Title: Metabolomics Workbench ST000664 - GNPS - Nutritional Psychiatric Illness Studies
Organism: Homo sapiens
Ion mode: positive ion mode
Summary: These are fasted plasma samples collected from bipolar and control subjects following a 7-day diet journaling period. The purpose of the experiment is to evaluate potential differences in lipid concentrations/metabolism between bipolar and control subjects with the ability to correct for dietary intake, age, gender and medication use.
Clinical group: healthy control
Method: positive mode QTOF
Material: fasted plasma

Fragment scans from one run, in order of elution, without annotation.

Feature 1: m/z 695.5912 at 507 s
very strong (above 50% of base peak):
580.5378	635.4927
strong (20-50%):
295.1947	323.2257	695.5885
medium (5-20%):
59.0627	313.2076	341.2385	379.2483
weak (below 5%):
98.9768	341.3018	397.2670	408.2577	575.4720	579.4720	579.5416	593.4809	653.4741	653.5138	678.5058

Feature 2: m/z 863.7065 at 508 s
very strong (above 50% of base peak):
863.6938
medium (5-20%):
680.6267	804.6245
weak (below 5%):
184.0741	195.0348	266.1736	267.1667	619.5176	804.5912	805.6501	805.6946	828.6840

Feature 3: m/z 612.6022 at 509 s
very strong (above 50% of base peak):
313.2700	339.2862	577.5141
strong (20-50%):
264.2659	579.5377
medium (5-20%):
594.6005	595.5153
weak (below 5%):
109.1044	239.2356	313.2965	327.1854	577.4601	594.6143

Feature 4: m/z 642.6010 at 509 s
very strong (above 50% of base peak):
607.5583	642.5974
medium (5-20%):
339.2923	340.2929	341.3011	342.3079	343.3134
weak (below 5%):
287.2805	313.2749	314.2804	368.3166	369.3364	397.3232	425.3540	425.3777	439.3810	605.5406	606.5580	607.6097	625.5469	625.5681

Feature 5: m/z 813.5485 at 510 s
very strong (above 50% of base peak):
184.0735
strong (20-50%):
217.0176	619.5251	795.6835	813.5540
medium (5-20%):
633.6360
weak (below 5%):
264.2682	265.2727	615.6163	632.6382	811.0453

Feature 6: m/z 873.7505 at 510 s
very strong (above 50% of base peak):
815.6951
medium (5-20%):
184.0726	873.7465

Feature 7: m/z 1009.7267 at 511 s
very strong (above 50% of base peak):
815.6955
strong (20-50%):
1009.7206
medium (5-20%):
184.0728
weak (below 5%):
797.6932

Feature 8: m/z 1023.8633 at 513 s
very strong (above 50% of base peak):
725.5936	1023.8608
medium (5-20%):
726.0945	829.6960
weak (below 5%):
184.0737	401.1931	427.3255	724.5887	725.0856	828.6849

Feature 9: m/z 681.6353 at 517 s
very strong (above 50% of base peak):
59.0635
strong (20-50%):
384.3203	407.3159	408.3193	576.5062
medium (5-20%):
383.3144	522.4648	575.5032	664.4583
weak (below 5%):
263.2387	264.2426	382.3060	410.3396	496.2660	552.3315	605.6059	608.3944	664.5511

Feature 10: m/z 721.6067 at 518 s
very strong (above 50% of base peak):
721.6021
medium (5-20%):
59.0636	661.5004
weak (below 5%):
236.2371	264.2657	321.2107	323.2219	370.3535	377.2422	404.3206	451.2111	579.5356	580.5414	604.6031	606.6121	719.1608	719.2781

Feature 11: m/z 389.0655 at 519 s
very strong (above 50% of base peak):
195.0358
strong (20-50%):
116.9681
medium (5-20%):
371.0532	389.0644
weak (below 5%):
134.9783	152.9872	329.0057

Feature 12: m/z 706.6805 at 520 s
very strong (above 50% of base peak):
706.6776
medium (5-20%):
59.0625	411.3460
weak (below 5%):
261.2214	262.2525	333.2777	339.2922	407.3134	409.3311	433.3246	435.3457	461.3595	463.3761	489.3907	517.4249	545.4550	573.4889	601.5159	630.6177	648.6271	671.5555	689.5678

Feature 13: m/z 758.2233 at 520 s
very strong (above 50% of base peak):
758.2159
medium (5-20%):
184.0732	281.0504	341.0173	415.0337	429.0861	503.1038
weak (below 5%):
147.0655	149.0497	207.0315	221.0848	225.0456	266.9976	295.1012	299.0613	326.9692	355.0666	359.0261	400.9792	496.3484	741.1871	756.1915

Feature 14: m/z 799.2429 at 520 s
very strong (above 50% of base peak):
217.0177	411.0450	799.2449
strong (20-50%):
605.0754
medium (5-20%):
59.0624	184.0723	587.0581
weak (below 5%):
235.0339	338.2791	393.0424	759.5637	760.5682	760.6007	769.1071	778.6011	782.5541	782.5842

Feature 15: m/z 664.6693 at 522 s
very strong (above 50% of base peak):
664.6685
strong (20-50%):
646.6401
medium (5-20%):
59.0626
weak (below 5%):
124.9738	265.2746	278.2809	279.2849	280.2843	284.2927	297.3050	464.3687	495.2672	496.2580	552.3260	606.6115	608.3838	628.6232	629.5443	646.5668	646.6785	647.5350	647.5642

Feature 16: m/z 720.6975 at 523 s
very strong (above 50% of base peak):
720.6952
medium (5-20%):
59.0622	579.5332
weak (below 5%):
123.9448	184.0729	253.2479	278.2890	369.3618	635.5548	644.6061	644.6395	685.5740	702.5433	703.5603	718.3791

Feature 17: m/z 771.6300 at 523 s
very strong (above 50% of base peak):
59.0635	184.0731	650.6304	651.4991
strong (20-50%):
624.6205	711.4991
medium (5-20%):
658.6096	689.6412	711.5322	711.5638

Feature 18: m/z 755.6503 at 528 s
very strong (above 50% of base peak):
755.6435
medium (5-20%):
59.0634	454.3577	635.4809	695.4885
weak (below 5%):
458.3417	482.3835	483.3403	496.4427	496.4631	510.4565	673.5946	695.5160	696.5063	753.1226

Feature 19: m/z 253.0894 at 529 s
very strong (above 50% of base peak):
116.9680	195.0363
strong (20-50%):
59.0631
medium (5-20%):
134.9780	253.0910
weak (below 5%):
88.9380	114.9518	152.9904

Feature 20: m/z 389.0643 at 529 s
very strong (above 50% of base peak):
195.0359
strong (20-50%):
116.9681
medium (5-20%):
371.0527	389.0656
weak (below 5%):
134.9778	152.9889

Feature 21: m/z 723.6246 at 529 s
very strong (above 50% of base peak):
723.6234
medium (5-20%):
59.0625
weak (below 5%):
323.2269	341.3085	370.3533	663.5226	706.4811

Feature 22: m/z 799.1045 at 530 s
very strong (above 50% of base peak):
217.0177	411.0451
strong (20-50%):
605.0763
medium (5-20%):
587.0627	799.1028
weak (below 5%):
393.0364

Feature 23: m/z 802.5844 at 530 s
very strong (above 50% of base peak):
184.0727	341.3031	359.3141	427.2489
strong (20-50%):
483.3833
medium (5-20%):
185.0744	267.2652	573.4824	661.6756	785.5610	802.5916
weak (below 5%):
491.4129	493.4134	545.4552	571.4706	575.5153	599.5086	619.4598	767.5210	767.5648	784.6592	800.0765

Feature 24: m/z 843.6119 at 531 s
very strong (above 50% of base peak):
843.6024
strong (20-50%):
217.0172	649.5619
medium (5-20%):
184.0716	218.0218	648.5530
weak (below 5%):
59.0627	185.0773	195.0348	219.0230	647.5569	663.5174	723.5580	724.5248	747.5257	782.5654	783.5883	785.5645	785.6385	825.7250	825.7559	826.6580

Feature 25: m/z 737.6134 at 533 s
very strong (above 50% of base peak):
59.0619	632.6402	638.6480	702.5752	702.5858	737.6177
strong (20-50%):
432.2792	620.6230	684.5632

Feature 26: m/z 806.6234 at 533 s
very strong (above 50% of base peak):
184.0735	746.5258
medium (5-20%):
359.3155	387.2875	406.2456	430.2540	495.4330	533.4208	623.5149	745.5296	789.6027	789.6391
weak (below 5%):
124.9974	360.3126	429.2531	461.3640	509.4425	521.4586	575.4915	647.5798	746.5746

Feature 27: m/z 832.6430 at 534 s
very strong (above 50% of base peak):
184.0746	832.6436
strong (20-50%):
195.0372	397.3745	487.3765	513.3913	815.6235
medium (5-20%):
185.0781	186.0786	341.0146	511.3798	521.4540	523.4714	533.4081	535.4343	535.4462	547.4789	559.4390	615.5062	649.5315	815.6710	815.6931

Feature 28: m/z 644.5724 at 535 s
very strong (above 50% of base peak):
609.5686
strong (20-50%):
342.3085
medium (5-20%):
341.3048	343.3115	607.5654	608.5665
weak (below 5%):
268.2718	627.5814

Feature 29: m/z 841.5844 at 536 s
very strong (above 50% of base peak):
217.0179	647.5549	841.5795
medium (5-20%):
184.0733
weak (below 5%):
783.5508	783.5771	823.7050	838.9738

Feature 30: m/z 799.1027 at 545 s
very strong (above 50% of base peak):
217.0177	411.0468
strong (20-50%):
605.0758	799.0998
medium (5-20%):
587.0582
weak (below 5%):
393.0357	781.0950

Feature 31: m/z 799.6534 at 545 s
very strong (above 50% of base peak):
799.6583
medium (5-20%):
59.0624	184.0733	217.0177	411.0469
weak (below 5%):
218.0203	412.0419	412.0561	588.0724	605.0765	606.0838	607.5599	647.5468	700.5985	737.4388	739.5956	764.6241	765.6536	781.6591	797.1116

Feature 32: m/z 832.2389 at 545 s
very strong (above 50% of base peak):
832.2354
strong (20-50%):
355.0686
medium (5-20%):
281.0534	415.0364
weak (below 5%):
184.0725	185.0780	207.0316	221.0824	221.1024	266.9961	299.0625	341.0167	429.0868	429.1056	503.1108	574.4976	577.1237	600.4922	601.4908	772.6090	773.4969	815.2239

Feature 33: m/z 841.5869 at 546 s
very strong (above 50% of base peak):
647.5557	841.5856
strong (20-50%):
217.0169
weak (below 5%):
184.0726	721.4468	724.4807	781.4500	781.5052	783.5748	783.6254

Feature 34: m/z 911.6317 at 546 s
very strong (above 50% of base peak):
195.0355
strong (20-50%):
592.4922	876.7148
medium (5-20%):
116.9693	550.4893	566.4855	576.5000	589.4811	591.4992	597.4825	598.4917	600.4968	620.4802	624.4785	624.5065	647.5614	675.6276	851.7087	853.6563	853.6917	894.6757	894.7130

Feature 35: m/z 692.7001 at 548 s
very strong (above 50% of base peak):
692.7017
medium (5-20%):
59.0629
weak (below 5%):
264.2655	266.2886	307.2633	577.5015	632.6135	634.6635	657.5973	674.6625	690.4954

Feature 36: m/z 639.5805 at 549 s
very strong (above 50% of base peak):
369.3543	621.5913
strong (20-50%):
604.5328
medium (5-20%):
341.3023	341.3185	622.3439
weak (below 5%):
59.0634	355.3229

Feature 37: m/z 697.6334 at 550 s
very strong (above 50% of base peak):
697.6243
medium (5-20%):
59.0631	340.2927	412.3398	423.3555	424.3527	439.3613	440.3795	495.4307	496.4431	580.5364	582.5552	652.6497	652.6725	679.6865
weak (below 5%):
341.2964	369.3604	370.3608	423.3329	538.4819	582.5328	662.5798

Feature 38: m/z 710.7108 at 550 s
very strong (above 50% of base peak):
493.4253
strong (20-50%):
411.3463	439.3771	521.4553
medium (5-20%):
465.3946	467.4083	549.4903	710.7051
weak (below 5%):
59.0629	183.1753	437.3640	693.6015

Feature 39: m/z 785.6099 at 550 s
very strong (above 50% of base peak):
439.3770	440.3810	624.5035
strong (20-50%):
512.3809
medium (5-20%):
184.0733	293.2257	311.2375	312.2395	511.3763	623.5029	768.6188
weak (below 5%):
127.1122	201.1498	239.2354	294.2306	313.2697	314.2766	783.1220

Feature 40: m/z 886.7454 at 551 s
very strong (above 50% of base peak):
886.7360
medium (5-20%):
567.4405	587.4631	589.4796	591.5003	599.4998	613.4828	869.7137
weak (below 5%):
283.2221	549.4902	551.5017	565.4775	573.4847	575.5019	597.4824	601.5193	615.4902	692.5759	851.6699	851.7070	869.6754	869.7561

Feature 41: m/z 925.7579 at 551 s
very strong (above 50% of base peak):
925.7569
medium (5-20%):
59.0632	259.0657	689.5397	689.5731
weak (below 5%):
195.0374	592.5139	603.5210	647.5771	652.4756	715.5595	731.5557	769.5872	840.6884	843.6495	865.6009	865.6196	865.6897	865.7213	866.5826	866.6288	908.7382

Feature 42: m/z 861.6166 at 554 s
very strong (above 50% of base peak):
195.0356	541.4210	542.4254
strong (20-50%):
844.6495
medium (5-20%):
201.1635	257.2112	267.2116	285.2185	515.4064	587.4646	588.4688	622.4913	643.4662	644.4610	644.4863	650.5145	844.6918	844.7224	858.8566	858.9116
weak (below 5%):
516.4113	590.4769

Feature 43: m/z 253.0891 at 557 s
very strong (above 50% of base peak):
116.9682	195.0361
strong (20-50%):
59.0628
medium (5-20%):
134.9787	253.0892
weak (below 5%):
88.9371	114.9525	152.9893

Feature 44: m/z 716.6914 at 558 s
very strong (above 50% of base peak):
716.6879
strong (20-50%):
59.0630
weak (below 5%):
636.6086	714.3860

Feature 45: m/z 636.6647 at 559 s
very strong (above 50% of base peak):
636.6601
strong (20-50%):
268.3002	618.6508
medium (5-20%):
368.3904
weak (below 5%):
95.0861	282.3163	286.3114	296.3300	634.6379

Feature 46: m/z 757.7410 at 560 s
very strong (above 50% of base peak):
675.5896	697.5851	757.7419
strong (20-50%):
100.1136
medium (5-20%):
184.0760	337.2402	338.2453	696.5845
weak (below 5%):
329.2449	355.2453	356.2546	398.3003

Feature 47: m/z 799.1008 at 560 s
very strong (above 50% of base peak):
217.0181	411.0478
strong (20-50%):
605.0748
medium (5-20%):
799.1052
weak (below 5%):
393.0363	411.4171	453.3960	511.3777	587.0679

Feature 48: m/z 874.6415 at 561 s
very strong (above 50% of base peak):
680.6196	874.6516
strong (20-50%):
217.0185
weak (below 5%):
184.0719	195.0367	541.4338	544.5269	555.4357	575.5030	577.4981	601.5206	603.5100	657.4901	792.6172	814.5526	816.7058	857.6586	857.7082	857.7386

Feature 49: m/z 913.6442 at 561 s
very strong (above 50% of base peak):
195.0360
strong (20-50%):
913.6317
medium (5-20%):
568.4416	593.4525	594.4571	614.4840	622.4811	896.7156
weak (below 5%):
116.9666	567.4374	578.5324	591.4991	592.5114	600.5187	626.5161	639.4904	640.4971	670.5017	878.7083	878.7437	896.6845	896.7471

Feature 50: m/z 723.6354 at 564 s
very strong (above 50% of base peak):
723.6378
medium (5-20%):
59.0626
weak (below 5%):
323.2259	335.2179	339.2872	340.2875	423.3848	424.3835	578.5178	608.5667	636.6662	660.6679	663.5209	678.6747	688.6279	706.5038

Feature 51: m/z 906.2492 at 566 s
very strong (above 50% of base peak):
906.2601
medium (5-20%):
59.0627	341.0183	355.0697	429.0838	503.1058
weak (below 5%):
184.0724	207.0345	221.0853	281.0502	295.0853	299.0686	341.0321	369.1111	415.0378	489.0481	547.4650	605.5454	607.4929	651.1289	846.6417	902.8671

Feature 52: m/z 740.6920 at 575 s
very strong (above 50% of base peak):
440.3818	441.3844	466.3970	467.4011	523.4626	579.5255
strong (20-50%):
439.3782	465.3922	522.4587	578.5229
medium (5-20%):
468.4149	469.4156	494.4292	495.4331	521.4567	550.4920	551.4925	577.5209
weak (below 5%):
496.4454	497.4512	525.4809	723.6370

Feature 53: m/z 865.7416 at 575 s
very strong (above 50% of base peak):
519.4398	520.4431
strong (20-50%):
546.4586	566.4830	568.4432	578.5206	591.5000	592.4995	648.5004	848.6870
medium (5-20%):
311.2373	543.4397	544.4391	545.4554	551.5038	552.5062	565.4822	567.4370	570.4579	577.5186	647.5015
weak (below 5%):
620.4699

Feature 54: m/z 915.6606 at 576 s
very strong (above 50% of base peak):
195.0365	596.4759
strong (20-50%):
569.4584	570.4581	595.4709
medium (5-20%):
116.9681	285.2430	578.5209	624.5063	669.4817	670.4962	898.6915	898.7291
weak (below 5%):
201.1632	267.2132	286.2379	311.2492	644.4700	648.5037	857.7127	898.7609	912.7883

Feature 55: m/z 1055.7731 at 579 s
very strong (above 50% of base peak):
1055.7809
strong (20-50%):
819.6420
medium (5-20%):
195.0372	861.6424
weak (below 5%):
59.0627	237.0749	253.0884	259.0680	335.1293	743.6448	795.6455	819.6715	861.5829	861.7673	897.6774	935.5870	973.7148	995.5139	995.5540	995.7188	997.7216	997.8120

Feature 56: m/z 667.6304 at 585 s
very strong (above 50% of base peak):
667.6252
medium (5-20%):
59.0633	369.3475	632.6012
weak (below 5%):
195.0314	300.2864	325.3123	370.3467	370.3635

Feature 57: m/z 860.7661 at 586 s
very strong (above 50% of base peak):
549.4865	551.5012
strong (20-50%):
577.5171	843.6998
medium (5-20%):
573.4873	575.5013	587.4639	601.5206	603.5328
weak (below 5%):
59.0625	184.0729	313.2710	339.2924	523.4648	543.4338	547.4620	547.7502	561.4512	569.4555	589.4813	629.5518	825.6814

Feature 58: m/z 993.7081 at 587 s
very strong (above 50% of base peak):
195.0360	648.5049
strong (20-50%):
647.4960	674.5229	976.7391
medium (5-20%):
388.2965	646.4880	671.5017	672.5008	673.5215	696.5053
weak (below 5%):
116.9685	337.2709	695.4926	971.7019	990.5192	990.5986

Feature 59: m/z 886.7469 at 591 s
very strong (above 50% of base peak):
886.7426
strong (20-50%):
575.4991	577.5166
medium (5-20%):
551.5017	599.5031	869.7124
weak (below 5%):
59.0632	313.2724	339.2855	549.4818	565.4775	569.4465	571.4723	573.4882	587.4691	595.4653	601.5152	603.5348	613.4787	627.5311	851.7162	851.7391

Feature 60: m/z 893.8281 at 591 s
very strong (above 50% of base peak):
547.4700	548.4736	574.4890
strong (20-50%):
573.4849	596.4721	648.5031	876.7100
medium (5-20%):
285.2312	311.2364	571.4684	572.4733	595.4679	597.4846	598.4871	619.4695	620.4701	621.4838	622.4869	647.4978	890.8708
weak (below 5%):
313.2732	858.7004
